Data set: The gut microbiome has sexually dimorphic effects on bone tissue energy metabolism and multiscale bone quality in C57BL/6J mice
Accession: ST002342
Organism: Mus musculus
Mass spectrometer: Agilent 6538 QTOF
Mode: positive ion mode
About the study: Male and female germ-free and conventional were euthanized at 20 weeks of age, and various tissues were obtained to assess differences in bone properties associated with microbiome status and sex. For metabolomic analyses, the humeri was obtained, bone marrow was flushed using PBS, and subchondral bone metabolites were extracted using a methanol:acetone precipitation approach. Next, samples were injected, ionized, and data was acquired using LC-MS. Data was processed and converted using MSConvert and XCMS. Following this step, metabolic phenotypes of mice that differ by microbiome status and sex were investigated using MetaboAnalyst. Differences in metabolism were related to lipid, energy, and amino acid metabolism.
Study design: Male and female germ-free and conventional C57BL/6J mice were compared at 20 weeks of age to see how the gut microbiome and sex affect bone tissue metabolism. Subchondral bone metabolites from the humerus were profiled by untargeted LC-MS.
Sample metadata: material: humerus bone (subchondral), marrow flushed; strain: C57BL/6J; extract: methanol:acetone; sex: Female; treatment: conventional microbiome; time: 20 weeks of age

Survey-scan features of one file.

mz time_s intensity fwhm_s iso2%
174.874 711 1.4e3 15 -
139.117 711 9.4e2 11 -
285.276 713 1.8e3 23 -
215.119 713 1.5e3 11 -
217.097 714 4.4e3 15 -
226.152 714 1.2e3 15 -
124.222 714 7.3e2 10 -
128.948 715 1.8e3 30 -
126.124 715 1.0e3 11 -
221.874 715 9.0e2 16 -
324.886 717 1.1e3 19 -
124.256 717 7.6e2 16 -
102.127 718 2.0e3 40 -
282.902 718 1.5e3 19 -
157.886 718 1.4e3 20 -
295.188 718 1.3e3 16 -
120.968 720 3.0e3 14 -
175.118 720 1.7e3 15 -
152.901 720 1.5e3 14 -
301.134 720 1.5e3 22 -
201.883 720 1.2e3 29 -
297.164 721 1.4e3 26 -
173.076 721 9.4e2 11 -
353.263 722 1.8e3 89 -
132.063 722 1.5e3 19 -
214.838 722 1.0e3 30 -
102.940 725 1.3e3 11 -
139.104 725 1.3e3 19 -
246.857 726 1.3e3 26 -
197.910 726 1.2e3 11 -
289.119 728 1.2e3 37 -
213.881 729 1.3e3 20 -
114.088 729 1.3e3 23 -
288.918 730 1.6e3 33 -
100.942 730 1.4e3 12 -
381.291 730 9.1e2 10 -
301.140 733 1.3e3 15 -
222.895 733 1.2e3 8 -
122.946 733 7.9e2 12 -
285.271 735 1.8e3 10 -
1243.957 735 9.5e2 30 -
174.143 736 2.5e3 34 -
130.155 736 1.3e3 11 -
132.063 736 1.3e3 14 -
220.932 736 1.0e3 14 -
120.964 737 3.0e3 41 -
113.939 737 1.2e3 10 -
157.891 737 1.1e3 14 -
141.957 739 2.3e3 22 -
214.136 739 1.4e3 19 -
221.874 739 1.2e3 15 -
161.981 741 1.7e3 14 -
134.940 741 1.2e3 18 -
132.075 741 1.0e3 16 -
120.968 743 3.5e3 34 -
126.965 743 2.1e3 12 -
105.940 743 2.0e3 18 -
110.974 743 1.5e3 10 -
295.188 743 1.4e3 12 -
116.928 743 1.4e3 65 -
324.886 743 1.2e3 19 -
305.239 743 9.7e2 15 -
244.915 743 8.7e2 15 -
100.939 744 1.7e3 8 -
148.906 744 1.2e3 25 -
158.972 747 1.5e3 84 -
243.936 747 1.3e3 27 -
128.948 748 1.5e3 16 -
134.891 748 1.3e3 50 -
132.899 748 1.3e3 35 -
213.886 748 1.3e3 8 -
168.933 750 9.9e2 10 -
126.957 751 2.2e3 18 -
201.883 752 1.3e3 16 -
132.099 752 1.2e3 26 -
1521.952 752 9.4e2 35 -
124.163 754 9.1e2 15 -
297.164 755 1.3e3 25 -
116.928 755 1.1e3 12 -
126.997 756 2.0e3 12 -
126.124 756 1.6e3 46 -
128.960 756 1.1e3 19 -
289.119 756 1.1e3 12 -
172.093 756 9.3e2 12 -
166.128 759 2.2e3 64 -
1259.933 759 1.7e3 300 -
124.175 759 8.4e2 5 -
581.514 762 1.3e3 11 -
136.069 762 1.0e3 18 -
137.106 763 3.1e3 15 -
319.219 763 9.0e2 8 -
244.915 765 1.0e3 19 -
114.955 766 2.6e3 14 -
265.881 766 9.4e2 14 -
113.935 767 2.0e3 27 -
220.927 767 1.2e3 11 -
198.909 767 1.0e3 14 -
295.188 769 1.4e3 34 -
324.886 769 1.3e3 14 -
143.995 770 2.7e3 121 -
